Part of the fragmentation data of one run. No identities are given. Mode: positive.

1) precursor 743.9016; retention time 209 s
peak_mz, Intensity
230.1175, 58
375.1763, 37
436.2365, 76
472.2283, 40
484.2979, 38
502.2422, 40
512.2939, 45
543.2689, 39
573.2781, 42
741.4035, 100

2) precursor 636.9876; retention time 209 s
peak_mz, Intensity
70.0669, 14
110.0723, 21
129.1029, 16
166.0879, 10
169.1353, 15
197.1310, 11
226.1575, 16
263.1417, 100
264.1446, 19
326.1743, 11

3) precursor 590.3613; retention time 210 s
peak_mz, Intensity
110.0726, 18
175.1206, 19
226.1211, 16
244.0951, 16
266.1277, 32
323.1499, 29
355.1653, 14
408.2399, 30
436.2353, 100
437.2380, 25

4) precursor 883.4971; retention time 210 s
peak_mz, Intensity
110.0726, 10
155.0943, 7
266.1277, 17
323.1499, 8
408.2402, 9
436.2356, 20
880.4853, 89
880.9868, 100
881.4879, 52
881.9894, 21

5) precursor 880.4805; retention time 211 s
peak_mz, Intensity
110.0721, 11
155.0936, 8
249.0998, 5
266.1266, 19
323.1483, 8
408.2384, 9
436.2335, 21
437.2358, 5
871.9709, 4
880.4810, 100

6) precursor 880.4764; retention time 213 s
peak_mz, Intensity
110.0718, 13
155.0928, 10
249.0988, 7
266.1258, 26
267.1277, 4
323.1470, 11
408.2365, 13
436.2313, 29
437.2342, 7
880.4767, 100

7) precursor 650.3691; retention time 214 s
peak_mz, Intensity
129.1022, 8
213.0871, 13
226.1187, 21
230.1136, 100
231.1160, 12
292.1654, 6
339.2025, 13
468.2462, 23
469.2488, 7
581.3298, 10

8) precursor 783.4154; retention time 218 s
peak_mz, Intensity
136.0766, 24
147.0772, 13
217.1349, 37
235.1460, 28
244.1311, 100
245.1318, 33
263.1414, 20
360.1948, 11
652.3477, 25
652.8497, 21

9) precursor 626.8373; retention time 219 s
peak_mz, Intensity
136.0779, 100
193.1004, 36
216.1267, 47
217.1362, 48
221.1320, 41
227.1063, 46
249.1640, 56
326.1765, 38
334.1822, 38
351.2088, 32

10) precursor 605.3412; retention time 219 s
peak_mz, Intensity
136.0780, 100
155.0841, 33
175.1216, 13
181.1000, 37
183.1524, 20
240.1748, 14
268.1701, 21
292.1346, 16
351.2091, 14
530.3497, 17

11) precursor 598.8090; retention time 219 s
peak_mz, Intensity
110.0733, 100
129.1047, 59
132.1042, 68
169.1362, 56
217.1365, 73
219.1380, 65
226.1585, 68
245.1322, 55
266.1661, 55
371.6955, 45

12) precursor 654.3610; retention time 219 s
peak_mz, Intensity
70.0674, 4
136.0776, 39
229.1583, 100
230.1615, 15
299.1436, 55
300.1460, 11
327.1395, 34
328.1419, 7
328.2288, 7
426.2075, 3

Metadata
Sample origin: Mus musculus
Instrument: impact
Method: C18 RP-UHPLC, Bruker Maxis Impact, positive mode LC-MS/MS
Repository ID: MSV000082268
